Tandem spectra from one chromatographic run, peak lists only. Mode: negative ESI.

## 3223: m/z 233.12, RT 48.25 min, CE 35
strong (>30%): 215.10
medium (5-30%): 233.21
weak (<5%): 189.10

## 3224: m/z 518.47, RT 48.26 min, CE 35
strong (>30%): 471.96 473.07 474.29 500.24 509.61
medium (5-30%): 235.46 268.05 378.24 428.36 433.23 475.39 482.19 483.09 483.95
weak (<5%): 443.98 480.11 497.86 500.94

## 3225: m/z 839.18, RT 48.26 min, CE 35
strong (>30%): 623.51 802.34 820.61 829.68
medium (5-30%): 461.03 720.68 738.15 792.79 822.32 839.48

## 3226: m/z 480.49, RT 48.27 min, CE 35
strong (>30%): 383.64 433.90 435.36 444.15 456.89 461.78 462.53 471.06
medium (5-30%): 181.26 274.06 310.95 331.99 335.13 384.35 385.24 387.42 392.38 400.96 418.37 419.16 436.68 445.26 452.15 463.53 480.84
weak (<5%): 378.93 421.34

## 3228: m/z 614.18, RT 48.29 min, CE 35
strong (>30%): 486.26 545.90 592.42 595.52 596.19
medium (5-30%): 518.25 534.12 539.08 539.71 568.17 569.98 571.23 586.76

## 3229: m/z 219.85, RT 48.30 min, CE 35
strong (>30%): 201.09
medium (5-30%): 202.08

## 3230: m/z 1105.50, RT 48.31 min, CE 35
strong (>30%): 897.79 1052.07 1066.15 1085.57
medium (5-30%): 943.94 1017.08 1039.23 1105.22

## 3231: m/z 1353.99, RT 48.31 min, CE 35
strong (>30%): 1301.38 1322.96 1335.32

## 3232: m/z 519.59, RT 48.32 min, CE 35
strong (>30%): 220.09 501.07
medium (5-30%): 201.13 263.08 371.11 385.26 387.58 413.78 429.10 435.51 452.04 457.55 458.88 473.14 474.01 494.29 497.94 502.03 519.93
weak (<5%): 333.35

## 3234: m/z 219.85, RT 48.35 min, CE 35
strong (>30%): 201.11
medium (5-30%): 202.07
weak (<5%): 203.10

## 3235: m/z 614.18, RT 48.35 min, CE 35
strong (>30%): 524.03 525.59 527.39 567.75 587.11
medium (5-30%): 288.42 417.48 443.39 465.17 500.21 546.09 561.28 568.96 577.97 585.81 595.36

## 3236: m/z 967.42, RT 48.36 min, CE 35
strong (>30%): 478.76 920.92 935.34 948.06 950.74 959.13
medium (5-30%): 807.18 922.01

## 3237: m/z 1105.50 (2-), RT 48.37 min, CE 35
strong (>30%): 1105.13
medium (5-30%): 1106.54

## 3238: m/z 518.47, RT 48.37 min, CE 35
strong (>30%): 434.06 454.06 474.75 482.15 500.00 500.95
medium (5-30%): 229.72 272.13 279.96 281.07 315.15 333.16 373.95 382.31 432.64 445.31 447.54 450.41 451.02 458.54 472.69 473.99

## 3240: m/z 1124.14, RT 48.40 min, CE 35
strong (>30%): 954.28 1063.94

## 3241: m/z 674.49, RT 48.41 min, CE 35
strong (>30%): 533.02 605.89 621.08 639.26 656.86 658.08
medium (5-30%): 344.20 507.29 537.94 578.12 583.87 628.32 629.70 674.75

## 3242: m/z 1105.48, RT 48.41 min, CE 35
strong (>30%): 1026.08 1058.85
medium (5-30%): 1061.48 1086.45

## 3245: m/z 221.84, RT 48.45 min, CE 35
strong (>30%): 203.07 203.92
medium (5-30%): 123.21 177.10
weak (<5%): 154.02 186.27 201.90 204.87 221.99

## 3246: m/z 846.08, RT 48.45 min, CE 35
strong (>30%): 754.15 786.63 823.80 827.80 828.85 836.74
medium (5-30%): 799.84

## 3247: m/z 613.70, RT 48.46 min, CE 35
strong (>30%): 567.02 567.78 573.80 594.85 596.15
medium (5-30%): 293.18 311.40 337.11 463.14 523.95 545.63 550.92 552.14 576.13 578.04
weak (<5%): 491.77 512.61 569.82

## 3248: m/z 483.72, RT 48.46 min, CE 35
strong (>30%): 371.32 437.06 437.96 448.29 465.76 474.63 475.37
medium (5-30%): 259.26 311.17 335.21 402.92 409.19 411.53 414.52 415.41 420.42 421.99 423.15 425.84 440.24 447.19 448.93 461.08 464.05 466.60 476.00
weak (<5%): 316.94 403.52

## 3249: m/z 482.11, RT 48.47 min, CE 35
strong (>30%): 436.06 445.11 463.72 465.00 475.79
medium (5-30%): 235.74 279.85 318.16 386.07 394.93 413.13 413.92 423.43 437.57 439.11 449.88 451.52 460.20 472.52
weak (<5%): 152.90 227.20 419.91 438.46 446.11

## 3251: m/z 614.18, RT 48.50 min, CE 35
strong (>30%): 524.66 539.75 567.60 569.19 570.10 571.20 581.56 604.36 605.50
medium (5-30%): 311.98 504.18 517.12 518.09 546.17 568.21 590.71 593.34 595.96

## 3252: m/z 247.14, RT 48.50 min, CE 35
strong (>30%): 229.22
weak (<5%): 200.94 202.94 210.96 231.13

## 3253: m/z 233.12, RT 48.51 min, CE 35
strong (>30%): 215.17
weak (<5%): 188.92

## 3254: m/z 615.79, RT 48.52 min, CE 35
strong (>30%): 569.05 570.01 598.03
medium (5-30%): 446.67 461.62 495.22 519.02 525.75 551.24 552.07 558.25 583.53 593.04 594.31 596.80 599.81

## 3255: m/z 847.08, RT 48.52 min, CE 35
strong (>30%): 623.01 710.88 739.85 824.98 826.77
medium (5-30%): 745.69 759.85 762.05 800.98 810.29 832.22

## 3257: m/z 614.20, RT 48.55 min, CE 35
strong (>30%): 383.39 442.00 478.16 490.09 520.09 550.18 567.54 568.31 568.93 570.98 591.10 596.43 605.03 605.86
medium (5-30%): 329.12 518.06 544.61 545.73 551.16 595.36

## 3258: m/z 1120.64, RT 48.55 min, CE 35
strong (>30%): 1100.90 1101.55 1102.36
medium (5-30%): 1076.41 1105.19

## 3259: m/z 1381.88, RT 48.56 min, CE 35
strong (>30%): 1019.41 1315.01
medium (5-30%): 1362.74

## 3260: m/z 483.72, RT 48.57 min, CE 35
strong (>30%): 437.18 446.13 465.47
medium (5-30%): 293.21 299.54 332.49 336.66 393.37 397.74 409.78 413.79 415.83 420.21 438.12 448.50 452.72 454.56 475.91
weak (<5%): 163.30 338.11 347.52 399.11 406.99 419.16 439.56 452.06 466.38

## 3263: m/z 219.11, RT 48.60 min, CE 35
strong (>30%): 201.10
weak (<5%): 201.87

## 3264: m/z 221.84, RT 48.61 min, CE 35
strong (>30%): 203.11 203.93
medium (5-30%): 178.00 221.89
weak (<5%): 185.81 193.20 205.09

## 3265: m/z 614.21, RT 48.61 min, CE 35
strong (>30%): 445.15 463.22 545.79 549.77 567.72 568.68 569.70 570.98 573.93 577.94 596.03 596.80
medium (5-30%): 306.19 329.30 513.43 540.86 583.06

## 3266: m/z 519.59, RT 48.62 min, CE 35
strong (>30%): 243.90 427.28 444.69 448.18 459.27 473.29 475.94 483.33 484.09 496.34 498.30 501.30 503.39
medium (5-30%): 181.26 217.01 313.20 371.23 423.30 431.77 452.05 456.55 459.99 474.16 475.06 477.15 502.29 519.53

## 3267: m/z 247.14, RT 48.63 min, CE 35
strong (>30%): 229.18
medium (5-30%): 231.18
weak (<5%): 185.00

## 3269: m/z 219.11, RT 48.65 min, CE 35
strong (>30%): 201.08
medium (5-30%): 201.95
weak (<5%): 175.05 203.04

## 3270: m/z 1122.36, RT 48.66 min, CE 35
strong (>30%): 987.99 1112.96 1122.65
medium (5-30%): 1036.93 1066.89 1103.37

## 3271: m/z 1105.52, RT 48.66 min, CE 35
strong (>30%): 1086.24
medium (5-30%): 531.83 1105.15

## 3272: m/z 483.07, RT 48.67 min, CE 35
strong (>30%): 394.88 436.76 464.87 475.28
medium (5-30%): 283.31 321.12 337.26 353.13 387.22 395.49 404.97 411.14 418.95 420.44 431.39 434.52 437.83 439.17 446.90 448.19 459.77 465.59 467.21
weak (<5%): 328.53

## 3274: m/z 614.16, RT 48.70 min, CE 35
strong (>30%): 447.01 563.82 567.71 568.38 571.03 595.74 614.21
medium (5-30%): 315.12 411.11 431.28 524.12 524.73 529.27 554.02 597.04

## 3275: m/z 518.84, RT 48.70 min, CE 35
strong (>30%): 427.20 482.19 500.53
medium (5-30%): 305.14 384.41 423.10 451.15 455.04 472.82 473.58 483.47 501.87 518.81
weak (<5%): 459.04 469.84 474.98 479.98

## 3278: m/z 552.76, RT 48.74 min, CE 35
strong (>30%): 405.06 406.04 456.37 534.51 536.38
medium (5-30%): 209.27 455.42 465.18 467.13 483.12 483.99 508.31 515.15 516.23 521.02 530.54 535.28 553.02
weak (<5%): 507.22

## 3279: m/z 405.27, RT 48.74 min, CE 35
strong (>30%): 359.16
medium (5-30%): 341.36 359.94 369.44
weak (<5%): 147.14 257.42 302.82 315.06 317.55 342.29 343.86 362.97 368.19 386.13 387.29 389.32 391.24 396.47

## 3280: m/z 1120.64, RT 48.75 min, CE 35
strong (>30%): 1071.26 1108.60 1120.28
medium (5-30%): 1027.83 1076.22 1093.63

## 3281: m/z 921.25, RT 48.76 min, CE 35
strong (>30%): 884.74 902.58 904.40 911.99
medium (5-30%): 858.41 864.58 873.65 876.93 894.04 903.43 906.36

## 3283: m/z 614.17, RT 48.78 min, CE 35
strong (>30%): 568.30 590.23 595.96 605.90
medium (5-30%): 241.62 295.22 317.22 404.44 496.99 526.16 540.36 544.35 545.50 561.09 569.11 570.68 596.79
weak (<5%): 485.64 592.50

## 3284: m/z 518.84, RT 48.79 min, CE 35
strong (>30%): 370.08 380.02 403.05 416.48 427.70 435.05 472.82 474.87 475.88 482.43 483.32 501.56
medium (5-30%): 241.14 359.28 429.31 433.75 446.30 473.45 500.36 505.09

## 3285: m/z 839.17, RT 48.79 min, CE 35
strong (>30%): 810.08 830.35
medium (5-30%): 339.24 348.24 738.23 795.04 797.58 811.06 812.46 821.03 824.69 837.36

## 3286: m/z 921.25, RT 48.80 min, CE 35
strong (>30%): 852.56 894.53 898.50 903.22 912.18
medium (5-30%): 810.61 851.04 857.65 921.35

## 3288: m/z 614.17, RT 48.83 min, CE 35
strong (>30%): 557.05 567.23 567.91 568.90 570.60 578.10 588.38 604.25
medium (5-30%): 550.35 554.52 585.88 587.68 589.62 595.83 597.09 606.60

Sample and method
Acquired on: LTQ-FT (Thermo Fisher Scientific)
Sample: blank injection
Project: LC-MS analysis of parsley
